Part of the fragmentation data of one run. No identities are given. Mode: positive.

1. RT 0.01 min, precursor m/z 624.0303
strong (>30%): 622.0279
medium (5-30%): 477.9884 540.0045
weak (<5%): 331.9537 351.9575 393.9684 413.9756 415.9713 455.9858 475.9913 541.0071 558.0146 624.0293

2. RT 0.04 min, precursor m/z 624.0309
strong (>30%): 622.0283
medium (5-30%): 540.0050
weak (<5%): 331.9537 351.9594 393.9694 413.9765 415.9715 455.9866 475.9910 477.9885 541.0060 558.0161 624.0306

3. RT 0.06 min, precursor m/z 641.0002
strong (>30%): 602.0154
medium (5-30%): 198.9951 290.9525 331.9757 346.9687 356.3699 367.8713 436.9886 455.9997 498.0667 575.9528 603.0322 619.9592 622.0042

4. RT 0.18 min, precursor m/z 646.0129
strong (>30%): 644.0045
medium (5-30%): 112.0480 283.9208 320.8261 329.9915 453.8943 455.0823 501.5013 501.7687 517.4434 592.9071 602.0267 605.9803 643.8718

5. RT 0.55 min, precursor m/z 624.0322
strong (>30%): 622.0284
medium (5-30%): 477.9870 540.0048 558.0157
weak (<5%): 289.9421 331.9526 351.9594 393.9680 413.9742 415.9726 455.9860 475.9912 541.0073 624.0306

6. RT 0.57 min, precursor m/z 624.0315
strong (>30%): 622.0278
medium (5-30%): 540.0049
weak (<5%): 331.9543 351.9606 393.9696 413.9763 415.9691 455.9858 457.9827 475.9919 477.9881 541.0066 558.0161 624.0300

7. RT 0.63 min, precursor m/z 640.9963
strong (>30%): 255.0437 256.9990 289.9690 289.9961 293.9374 313.1162 331.0083 345.6910 430.1965 433.0536 455.9890 502.5539 582.0056 602.0204

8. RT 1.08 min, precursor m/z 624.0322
strong (>30%): 622.0281
medium (5-30%): 540.0042
weak (<5%): 331.9523 351.9590 393.9701 413.9754 415.9731 455.9843 475.9923 477.9881 541.0073 558.0149 624.0306

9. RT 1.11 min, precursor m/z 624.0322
strong (>30%): 622.0283
medium (5-30%): 477.9890 540.0046
weak (<5%): 331.9518 351.9600 393.9706 413.9752 415.9716 455.9871 475.9931 541.0054 558.0145 624.0313

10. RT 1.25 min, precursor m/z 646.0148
strong (>30%): 644.0059
medium (5-30%): 226.1556 287.9522 348.0516 359.2572 386.0228 388.9689 435.8700 467.3271 502.5580 517.9687 528.8094 551.3931 613.7260

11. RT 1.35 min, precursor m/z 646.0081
strong (>30%): 644.0082
medium (5-30%): 155.0871 186.1190 276.1081 393.9777 448.8458 501.4835 508.2268 510.2029 522.2216 552.0150 602.0219 604.0353 635.1299

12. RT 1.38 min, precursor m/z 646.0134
strong (>30%): 644.0096
medium (5-30%): 147.1076 167.1193 227.1564 245.9752 317.1153 361.1836 457.0033 462.5595 499.1019 520.2496 602.8586 622.0240 646.0077

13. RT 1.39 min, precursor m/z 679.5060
strong (>30%): 622.0273
medium (5-30%): 383.2009 393.9787 423.8546 450.4241 451.1678 476.0027 535.8118 539.9958 602.0186 623.0433 626.1188 638.0322 650.9714

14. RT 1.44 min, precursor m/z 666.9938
strong (>30%): 622.0305
medium (5-30%): 239.1069 381.9436 408.9426 467.3960 475.9876 478.3669 491.7661 518.1862 539.9976 623.0259
weak (<5%): 241.0743 290.9287 290.9626

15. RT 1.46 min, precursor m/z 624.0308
strong (>30%): 622.0276
medium (5-30%): 477.9880 540.0049
weak (<5%): 289.9424 331.9534 351.9590 393.9699 413.9764 415.9705 455.9867 475.9919 541.0062 558.0146 624.0312

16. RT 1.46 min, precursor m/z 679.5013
strong (>30%): 622.0220
medium (5-30%): 213.9782 393.9541 420.8975 466.7509 477.9733 492.4417 516.0000 526.1676 540.0091 560.9209 598.5078 601.6182 675.9404

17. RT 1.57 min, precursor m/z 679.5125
strong (>30%): 622.0255
medium (5-30%): 289.9350 336.9767 357.0464 371.9862 384.1522 393.9745 423.1257 452.2846 555.0164 602.0291 622.0996 623.0421 639.3702

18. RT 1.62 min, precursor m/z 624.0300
strong (>30%): 622.0282
medium (5-30%): 540.0045
weak (<5%): 289.9411 331.9515 351.9597 393.9696 413.9758 415.9729 455.9852 475.9933 477.9873 541.0081 558.0135 624.0334

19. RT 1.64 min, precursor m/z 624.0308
strong (>30%): 622.0281
medium (5-30%): 540.0048
weak (<5%): 331.9530 351.9586 393.9689 413.9761 415.9725 455.9857 475.9932 477.9885 541.0102 558.0156 624.0335

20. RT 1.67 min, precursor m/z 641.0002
strong (>30%): 582.0143 602.0234
medium (5-30%): 247.9332 327.9991 373.4003 438.9630 443.9348 512.8770 518.0125 539.9976 562.0294 603.0208 617.9492 633.3610

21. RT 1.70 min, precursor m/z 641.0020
strong (>30%): 602.0207
medium (5-30%): 186.9597 219.9526 271.0815 309.9618 373.9619 406.0302 446.1095 466.0677 497.8358 539.9915 550.4078 562.0057 622.0333

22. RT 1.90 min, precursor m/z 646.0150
strong (>30%): 644.0060
medium (5-30%): 121.1191 188.9153 323.9351 434.9359 457.1822 469.0672 471.1428 512.7596 547.6238 556.0720 572.6763 622.0110 646.0063

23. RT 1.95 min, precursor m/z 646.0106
strong (>30%): 644.0078
medium (5-30%): 159.0806 234.0650 327.1705 337.9786 385.1242 386.0034 389.8449 409.9576 449.7231 553.8207 556.5507 596.3530 644.1658

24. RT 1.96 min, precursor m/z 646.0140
strong (>30%): 644.0072
medium (5-30%): 129.1010 152.0578 198.0835 360.8585 371.9862 384.9250 411.4540 416.3492 417.9954 449.2381 483.8236 530.7611 622.0552

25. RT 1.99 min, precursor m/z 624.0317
strong (>30%): 622.0284
medium (5-30%): 540.0043
weak (<5%): 289.9403 331.9521 351.9586 393.9688 413.9762 415.9734 455.9851 475.9915 477.9880 541.0080 558.0154 624.0312

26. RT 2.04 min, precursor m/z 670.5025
strong (>30%): 622.0247 623.0302 623.0420
medium (5-30%): 335.1708 359.2498 387.0090 404.0235 423.7032 443.2515 532.5049 540.0096 541.9937 564.7881 602.0229

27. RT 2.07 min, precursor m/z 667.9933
strong (>30%): 622.0283
medium (5-30%): 540.0042 541.0211 623.0207
weak (<5%): 300.9220 415.9812 455.9875 558.0059 558.7549 602.0027 603.0349 606.8039 622.1206 624.0227

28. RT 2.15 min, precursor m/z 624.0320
strong (>30%): 622.0283
medium (5-30%): 540.0039
weak (<5%): 331.9528 393.9701 413.9745 415.9699 455.9868 457.9830 475.9908 477.9892 541.0033 558.0153 624.0311

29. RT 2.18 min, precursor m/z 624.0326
strong (>30%): 622.0284
medium (5-30%): 477.9878 540.0040
weak (<5%): 289.9427 331.9545 351.9591 393.9699 413.9774 415.9702 455.9857 475.9920 541.0045 558.0142 624.0324

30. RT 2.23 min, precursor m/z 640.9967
strong (>30%): 360.0953 540.0023 602.0220 603.0218
medium (5-30%): 248.9841 393.9607 459.0608 509.5021 541.9720 576.9133 580.0055 582.0164 598.9706 609.8768

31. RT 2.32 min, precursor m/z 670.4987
strong (>30%): 622.0255 623.0270
medium (5-30%): 155.1194 200.1058 223.0747 329.9629 339.0773 346.0465 479.8921 495.0336 514.8531 539.9995 602.0330 603.0411

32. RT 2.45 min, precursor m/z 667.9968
strong (>30%): 622.0247
medium (5-30%): 129.0829 477.9815 489.9056 540.0063 602.0339 623.0267
weak (<5%): 181.1273 212.1423 280.8975 307.9503 331.2183 463.6561 494.0021

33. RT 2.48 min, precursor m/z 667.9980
strong (>30%): 622.0244
medium (5-30%): 114.0946 129.1100 130.0865 152.0830 168.1217 195.0841 229.1135 485.2519 540.0099 602.0366 623.0336 624.0644 661.6328

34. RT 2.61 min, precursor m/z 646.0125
strong (>30%): 644.0084
medium (5-30%): 240.8583 273.1071 329.2835 330.1436 352.9070 373.8427 401.7945 410.3528 437.9295 446.6857 516.7559 517.1520 603.1083

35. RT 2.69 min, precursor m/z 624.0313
strong (>30%): 622.0285
medium (5-30%): 540.0046
weak (<5%): 331.9538 351.9598 393.9701 413.9771 415.9696 455.9865 457.9818 475.9930 477.9886 541.0079 558.0143 624.0314

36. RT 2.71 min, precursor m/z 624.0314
strong (>30%): 622.0286
medium (5-30%): 540.0056
weak (<5%): 331.9534 351.9584 393.9690 413.9761 415.9714 455.9866 475.9937 477.9876 541.0046 558.0150 624.0300

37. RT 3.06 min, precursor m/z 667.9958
strong (>30%): 622.0257
medium (5-30%): 152.0576 174.0779 202.9621 217.0725 243.9413 415.9786 471.1652 487.0822 540.0031 587.8832 618.9589 623.0299 657.0031

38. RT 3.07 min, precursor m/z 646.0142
strong (>30%): 644.0120
medium (5-30%): 156.0727 158.0906 229.1376 345.0660 357.2422 438.7671 464.0206 464.6639 492.6588 505.3464 511.4447 617.9344 622.0237

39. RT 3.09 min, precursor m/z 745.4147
strong (>30%): 745.4147
medium (5-30%): 200.1029 248.1206 340.0381 374.7128 442.7657 481.3012 507.1195 617.3711 618.3400 622.0341 659.9780 671.6272 705.9703

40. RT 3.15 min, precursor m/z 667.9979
strong (>30%): 622.0305
medium (5-30%): 195.0841 345.1769 469.1434 477.9801 493.4804 512.7778 527.1453 540.0037 559.9930 603.8661 619.5681 623.0365 624.0373

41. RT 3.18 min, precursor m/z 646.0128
strong (>30%): 644.0079
medium (5-30%): 211.1407 251.1053 261.1056 320.1744 329.1644 359.1444 390.9658 432.8897 472.2322 505.1407 523.7148 534.3438 613.1043

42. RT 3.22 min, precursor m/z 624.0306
strong (>30%): 622.0283
medium (5-30%): 540.0039
weak (<5%): 331.9519 393.9695 413.9759 415.9716 455.9865 475.9923 477.9885 541.0085 558.0145 624.0331

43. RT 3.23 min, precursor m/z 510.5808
strong (>30%): 110.0697 136.0756 137.0775 173.0917 175.1179 209.1020 266.1255 269.1274 304.1603 337.1596 337.1945 417.2437 436.2343 488.2770

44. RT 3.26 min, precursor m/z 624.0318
strong (>30%): 622.0278
medium (5-30%): 540.0042
weak (<5%): 331.9549 351.9576 393.9684 413.9766 415.9729 455.9852 475.9922 477.9863 541.0056 558.0148 624.0341

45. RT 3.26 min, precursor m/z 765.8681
strong (>30%): 157.0952 181.1052 337.1559 337.1966 365.1871 408.2404 436.2212 677.9685 765.8683
medium (5-30%): 209.0946 238.1247 338.1881 489.2867 721.9591

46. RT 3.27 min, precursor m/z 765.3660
strong (>30%): 110.0718 765.3577
medium (5-30%): 146.0786 181.1111 266.1193 365.1839 436.2275 551.2850 602.0070 651.8065 669.8099 695.9678 739.9699 756.3551

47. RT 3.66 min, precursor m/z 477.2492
strong (>30%): 475.3266
medium (5-30%): 93.0508 110.0703 129.1009 136.0768 148.0434 175.1219 243.1339 246.1377 291.6864 320.9262 405.2247 407.6843 430.1512

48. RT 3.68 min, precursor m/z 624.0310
strong (>30%): 622.0279
medium (5-30%): 540.0043
weak (<5%): 331.9535 351.9592 393.9695 413.9771 415.9713 455.9855 457.9814 475.9923 477.9878 541.0086 558.0153 624.0317

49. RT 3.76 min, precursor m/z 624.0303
strong (>30%): 622.0286
medium (5-30%): 540.0038
weak (<5%): 331.9539 351.9579 393.9688 413.9757 415.9725 455.9860 475.9911 477.9870 541.0074 558.0147 624.0300

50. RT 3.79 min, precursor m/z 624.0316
strong (>30%): 622.0282
medium (5-30%): 540.0045
weak (<5%): 331.9526 393.9701 413.9754 415.9707 455.9855 475.9928 477.9875 541.0069 558.0142 624.0315

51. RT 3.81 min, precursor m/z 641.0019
strong (>30%): 129.1014 155.0790 602.0196
medium (5-30%): 353.1754 410.0545 455.2184 476.7059 479.2123 513.2601 520.8856 583.0204 585.2369 603.0220 637.9685

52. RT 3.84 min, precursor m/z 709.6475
strong (>30%): 129.1026 240.1326
medium (5-30%): 102.0562 106.0513 129.0676 130.1042 187.1427 209.0898 213.0857 217.0796 226.1177 244.1289 258.1075 258.1448

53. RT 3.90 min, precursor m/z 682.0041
strong (>30%): 159.0915 622.0291
medium (5-30%): 129.1040 175.1161 220.1135 266.1238 346.6909 354.6926 385.2088 413.2000 513.7834 540.0023 553.8030 623.0286

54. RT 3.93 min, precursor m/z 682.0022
strong (>30%): 622.0270 623.0215
medium (5-30%): 129.1041 147.0739 159.0900 226.1140 227.0816 243.1512 323.6595 329.1447 440.2274 554.8198 582.7361 602.0294

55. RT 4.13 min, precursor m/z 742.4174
strong (>30%): 120.0767 129.1008 201.1200 205.1154 226.1170 229.1170 325.1806 517.8090 526.3026 552.3486 575.8294 631.8508 640.3522 640.8566

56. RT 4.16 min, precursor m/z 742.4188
strong (>30%): 129.1016 201.1226 205.1190 213.1588 226.1177 229.1147 316.1485 325.1863 526.3048 526.8113 575.8424 640.3660 640.8618 740.4261

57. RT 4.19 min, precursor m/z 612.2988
strong (>30%): 237.1216
medium (5-30%): 110.0718 120.0791 136.0779 147.1136 162.1029 166.0590 235.1198 236.1200 257.1375 265.1195 266.1242 285.1286 400.1626

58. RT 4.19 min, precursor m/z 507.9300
strong (>30%): 129.1010 213.0838 226.1173
medium (5-30%): 120.0766 183.1445 244.1328 364.2085 364.8811 399.1992 428.7140 467.2544 467.7321 471.2379 479.7457

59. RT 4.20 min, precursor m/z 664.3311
strong (>30%): 229.1550 622.0276
medium (5-30%): 191.0605 203.1160 207.1151 317.0340 330.1653 393.9701 434.1975 521.2355 540.0080 550.2213 602.0173 623.0201

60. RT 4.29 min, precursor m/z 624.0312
strong (>30%): 622.0284
medium (5-30%): 540.0056
weak (<5%): 351.9583 393.9695 413.9744 415.9707 455.9866 475.9940 477.9879 541.0097 558.0136 624.0323

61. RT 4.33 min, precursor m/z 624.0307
strong (>30%): 622.0283
medium (5-30%): 540.0049
weak (<5%): 331.9527 393.9695 413.9765 415.9704 455.9841 475.9917 477.9868 541.0025 558.0164 624.0308

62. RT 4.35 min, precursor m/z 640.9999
strong (>30%): 602.0212
medium (5-30%): 129.1035 136.0764 136.0926 140.0706 321.1439 321.6684 333.9480 344.2017 351.9768 451.1472 479.9926 587.2322 603.0308

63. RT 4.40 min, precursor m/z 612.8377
strong (>30%): 120.0796 165.1022
medium (5-30%): 129.1041 153.0623 186.0885 209.0608 239.1501 259.1077 276.1297 390.1736 422.2048 439.2249 482.3396 538.2973

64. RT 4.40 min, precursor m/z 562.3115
strong (>30%): 120.0798 165.1021 276.1334
medium (5-30%): 121.0842 185.1313 186.0845 243.1076 259.1101 338.1799 339.2067 437.2584 479.7760 550.3353 553.3744

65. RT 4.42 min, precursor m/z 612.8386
strong (>30%): 120.0793 165.1019 186.0872 215.1395 276.1326
medium (5-30%): 237.1194 298.2131 299.1742 314.1453 390.1700 422.2069 439.2283 538.2937 539.3110

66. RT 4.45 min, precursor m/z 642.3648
strong (>30%): 110.0700 115.0869 129.1011 199.1101 226.1191 227.1172 325.1862 412.2211 453.2743 460.7683 546.2985 602.0187 603.0286
medium (5-30%): 517.3004

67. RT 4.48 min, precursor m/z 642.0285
strong (>30%): 181.0941 226.1190 325.1859 412.2227 546.2950 602.0228
medium (5-30%): 102.0555 199.1052 201.1232 227.1114 228.1326 315.1630 361.7072 526.8177

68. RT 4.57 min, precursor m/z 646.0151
strong (>30%): 644.0080
medium (5-30%): 110.0713 141.1046 146.0634 157.1039 185.0938 245.0743 264.1472 302.0351 338.2169 353.1653 355.1166 598.5428 639.5674

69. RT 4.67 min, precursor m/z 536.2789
strong (>30%): 120.0792 206.0982 248.1609 251.1204 446.2596
medium (5-30%): 104.0505 129.1010 130.0634 230.1485 252.1271 279.1126 282.1468 359.1951 428.2477

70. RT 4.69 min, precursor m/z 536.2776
strong (>30%): 104.0536 120.0801 171.1123 206.0982 248.1609 251.1195 252.1241 446.2589
medium (5-30%): 147.1120 158.0913 199.1061 279.1147 282.1417 447.2664

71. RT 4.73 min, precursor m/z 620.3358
strong (>30%): 477.9887 540.0047 558.0165
medium (5-30%): 289.9428 291.9400 331.9530 351.9591 393.9694 413.9771 415.9691 455.9868 457.9828 475.9922 541.0065

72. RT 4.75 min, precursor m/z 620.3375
strong (>30%): 477.9888 540.0054
medium (5-30%): 289.9432 331.9516 351.9575 393.9698 413.9751 415.9718 455.9863 457.9801 475.9931 478.9825 541.0076 558.0148

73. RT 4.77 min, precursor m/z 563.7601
strong (>30%): 110.0681 237.1269
medium (5-30%): 146.0557 156.0777 203.1324 213.0829 215.1008 223.1555 235.1196 265.1174 390.9462 400.1708 400.2523 468.7874

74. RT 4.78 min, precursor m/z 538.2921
strong (>30%): 538.2910
medium (5-30%): 110.0771 129.1011 141.0711 157.1113 171.1097 177.0997 181.1041 199.1020 349.2043 376.2865 442.7114 446.2578 517.7857

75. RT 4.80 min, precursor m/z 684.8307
strong (>30%): 622.0211
medium (5-30%): 110.0700 120.0810 133.0566 185.1277 241.1488 369.1763 381.1627 429.2232 532.1609 539.9915 540.0217 623.0238 676.6554

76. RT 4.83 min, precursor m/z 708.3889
strong (>30%): 120.0800 129.1016 233.1642 261.1575
medium (5-30%): 136.0799 216.1374 234.1676 262.1672 270.1441 332.1972 397.2023 401.2159 498.2578 509.2625

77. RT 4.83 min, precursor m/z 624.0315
strong (>30%): 622.0289
medium (5-30%): 540.0048
weak (<5%): 289.9434 331.9539 351.9594 393.9689 413.9753 415.9709 455.9886 475.9923 477.9897 541.0100 558.0156 624.0323

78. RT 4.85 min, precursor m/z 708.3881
strong (>30%): 120.0797 129.1010 216.1313 233.1622 261.1588
medium (5-30%): 121.0846 159.0750 159.1084 234.1676 270.1434 288.1594 310.1765 498.2640 611.3256

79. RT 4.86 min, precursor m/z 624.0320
strong (>30%): 622.0285
medium (5-30%): 540.0051
weak (<5%): 331.9528 351.9603 353.9555 393.9684 413.9769 415.9727 455.9861 475.9921 477.9889 541.0065 558.0144 624.0317

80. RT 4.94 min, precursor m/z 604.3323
strong (>30%): 129.1004 604.3271
medium (5-30%): 120.0877 141.1113 152.1446 159.0732 173.1236 188.0985 263.1382 399.2143 417.1339 546.6517 601.3422 602.8304

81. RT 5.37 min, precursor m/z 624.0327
strong (>30%): 622.0286
medium (5-30%): 540.0051
weak (<5%): 331.9534 351.9583 393.9707 413.9772 415.9726 455.9868 475.9906 477.9871 478.9884 541.0068 558.0152 624.0324

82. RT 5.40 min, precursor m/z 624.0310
strong (>30%): 622.0284
medium (5-30%): 477.9887 540.0043
weak (<5%): 290.9261 331.9538 393.9678 413.9782 415.9720 455.9863 475.9922 541.0071 558.0154 624.0316

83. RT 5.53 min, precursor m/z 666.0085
strong (>30%): 622.0248
medium (5-30%): 103.0532 110.0727 129.1018 130.0640 136.0752 137.0896 159.0877 276.1747 284.1308 328.1557 558.0170 588.2842 623.0320

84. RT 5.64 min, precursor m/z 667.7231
strong (>30%): 622.0273
medium (5-30%): 120.0779 136.0735 155.0934 167.0656 177.1164 227.1050 284.1171 397.2125 399.1441 469.3093 477.2063 619.1131 623.0273

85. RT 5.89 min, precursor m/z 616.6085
strong (>30%): 102.0613 120.0826 129.1004 133.0841 143.0686 144.0744 177.1091 221.1312 251.1497 274.9689 353.0888 427.8105 540.0092 614.3395

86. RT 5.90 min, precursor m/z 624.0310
strong (>30%): 622.0284
medium (5-30%): 540.0045
weak (<5%): 331.9529 351.9593 393.9698 413.9763 415.9709 455.9882 475.9901 477.9886 478.9880 541.0080 558.0139 624.0317

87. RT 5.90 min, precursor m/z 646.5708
strong (>30%): 129.1001 133.0854 136.0752 144.0778 146.0923 168.1054 177.1119 221.1404 266.1224 436.2324 446.2608 622.2921
medium (5-30%): 139.0268 582.3150

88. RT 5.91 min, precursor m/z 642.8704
strong (>30%): 102.0659 103.0553 124.0822 129.1027 133.0848 136.0741 144.0780 174.0739 177.1087 337.1905 446.2561 517.9996 602.0243 622.2891

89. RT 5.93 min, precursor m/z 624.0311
strong (>30%): 622.0283
medium (5-30%): 477.9874 540.0055
weak (<5%): 289.9420 331.9535 393.9695 413.9764 415.9692 455.9875 475.9927 541.0064 558.0138 559.0181 624.0314

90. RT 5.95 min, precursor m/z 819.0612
strong (>30%): 110.0716 120.0799 199.1077 203.0992 221.1152 282.1421 318.1650 319.1629 337.1963 365.1981 436.2300
medium (5-30%): 171.1124 217.1412 622.0439

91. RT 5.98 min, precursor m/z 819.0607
strong (>30%): 120.0794 199.1058 221.1099 318.1648 436.2284
medium (5-30%): 110.0711 171.1134 181.1011 300.1551 319.1678 337.1936 365.1921 465.2319 557.7465

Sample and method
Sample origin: Homo sapiens
MS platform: maXis
Method: aqueous extract, maXis
Material: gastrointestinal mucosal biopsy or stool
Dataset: Human dataset
